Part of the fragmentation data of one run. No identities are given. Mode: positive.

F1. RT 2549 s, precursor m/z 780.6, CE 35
strong (>30%): 500.4 501.4 502.3 518.2 519.2
medium (5-30%): 271.1 445.0 478.4 484.5 520.5 597.4 721.2 735.5
weak (<5%): 476.6

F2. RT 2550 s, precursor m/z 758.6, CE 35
strong (>30%): 478.4 496.4 502.3 575.4
medium (5-30%): 317.5 351.7 422.3 461.2 497.4 502.9 520.2 588.4 596.6 629.3 740.7
weak (<5%): 393.3 462.1 597.3

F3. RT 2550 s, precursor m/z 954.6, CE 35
strong (>30%): 500.5
medium (5-30%): 459.3 613.5

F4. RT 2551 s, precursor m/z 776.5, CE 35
strong (>30%): 500.4
medium (5-30%): 518.0 595.2
weak (<5%): 637.5

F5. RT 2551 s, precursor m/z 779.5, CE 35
strong (>30%): 500.4 518.4
medium (5-30%): 444.1 501.3 519.4 596.5 669.1
weak (<5%): 441.1 595.2

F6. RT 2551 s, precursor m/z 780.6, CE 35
strong (>30%): 500.2 501.3 518.4 519.3 520.5
medium (5-30%): 502.4 597.6 721.4

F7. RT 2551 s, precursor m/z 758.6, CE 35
strong (>30%): 387.2 478.2 496.3 502.5 730.0
medium (5-30%): 256.0 443.7 519.6 573.3 575.4 612.5 617.4 637.4 722.8 740.4

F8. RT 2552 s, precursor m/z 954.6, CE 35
strong (>30%): 542.7 820.9
medium (5-30%): 407.6

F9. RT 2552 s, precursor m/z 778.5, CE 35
strong (>30%): 500.5 518.2
medium (5-30%): 441.2 478.5 595.2

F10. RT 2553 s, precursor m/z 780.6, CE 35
strong (>30%): 500.3 501.5 502.4 518.2 519.4 520.2 703.2
medium (5-30%): 517.4 651.8 721.4
weak (<5%): 597.3

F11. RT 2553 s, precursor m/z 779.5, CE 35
strong (>30%): 500.1 501.1 519.4
medium (5-30%): 441.3 518.3 595.3 607.0

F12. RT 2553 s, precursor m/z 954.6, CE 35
strong (>30%): 335.2 515.2 864.6

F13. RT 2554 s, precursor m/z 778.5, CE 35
strong (>30%): 500.4 518.3
medium (5-30%): 595.7 759.6
weak (<5%): 616.7

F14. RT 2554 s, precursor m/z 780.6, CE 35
strong (>30%): 500.3 501.3 502.4 518.3 519.3
medium (5-30%): 441.5 520.4 596.4 597.6 654.4 721.5

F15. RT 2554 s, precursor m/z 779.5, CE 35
strong (>30%): 500.4 501.3 518.2
medium (5-30%): 519.2 595.4
weak (<5%): 455.4 596.5

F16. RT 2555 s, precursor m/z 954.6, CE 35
strong (>30%): 453.2 908.4

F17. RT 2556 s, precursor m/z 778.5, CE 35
strong (>30%): 500.3
medium (5-30%): 518.3 649.3

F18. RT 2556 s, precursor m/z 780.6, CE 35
strong (>30%): 500.4 501.2 502.2
medium (5-30%): 517.9 518.7 519.5 520.4 596.9 597.9 679.4 682.2 744.4

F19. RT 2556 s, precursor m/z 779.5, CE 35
strong (>30%): 500.3 518.2
medium (5-30%): 501.6 519.4 595.4 596.4

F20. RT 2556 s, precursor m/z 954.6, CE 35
strong (>30%): 924.9
medium (5-30%): 525.1 595.4 620.2 670.4 926.5

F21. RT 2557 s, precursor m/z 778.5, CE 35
strong (>30%): 500.4 518.3
medium (5-30%): 441.3 595.6 615.8

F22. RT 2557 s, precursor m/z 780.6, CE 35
strong (>30%): 500.5 502.3 520.5
medium (5-30%): 335.5 501.4 518.0 519.4 597.3
weak (<5%): 596.5

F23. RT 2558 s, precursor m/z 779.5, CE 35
strong (>30%): 500.3 501.2 518.5
medium (5-30%): 441.3 443.9 519.5 595.6

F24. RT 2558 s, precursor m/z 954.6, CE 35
strong (>30%): 421.4 500.3

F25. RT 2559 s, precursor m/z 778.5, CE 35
strong (>30%): 500.3 518.0
medium (5-30%): 441.1 595.4

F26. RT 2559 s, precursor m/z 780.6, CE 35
strong (>30%): 500.4 501.4 502.2 518.4 520.4
medium (5-30%): 449.4 519.3 639.7 677.4 721.7
weak (<5%): 735.0

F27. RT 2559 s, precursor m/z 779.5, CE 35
strong (>30%): 500.4 518.2
medium (5-30%): 441.0 501.4 519.3 595.7
weak (<5%): 442.1

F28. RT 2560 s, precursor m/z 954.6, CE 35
strong (>30%): 675.4 735.8

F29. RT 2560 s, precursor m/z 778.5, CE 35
strong (>30%): 500.3
medium (5-30%): 502.3 595.4 650.1
weak (<5%): 517.9

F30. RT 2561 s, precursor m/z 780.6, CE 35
strong (>30%): 500.3 501.3 502.4 518.2 519.2 520.5
medium (5-30%): 442.6 576.4 597.3 624.5
weak (<5%): 444.6

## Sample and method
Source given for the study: Spinacia oleracea
Instrument: LTQ-FT (Thermo Fisher Scientific)
Sample: cultivar: Kurohaminstarland; tissue: leaf; organism: Spinacia oleracea
Dataset: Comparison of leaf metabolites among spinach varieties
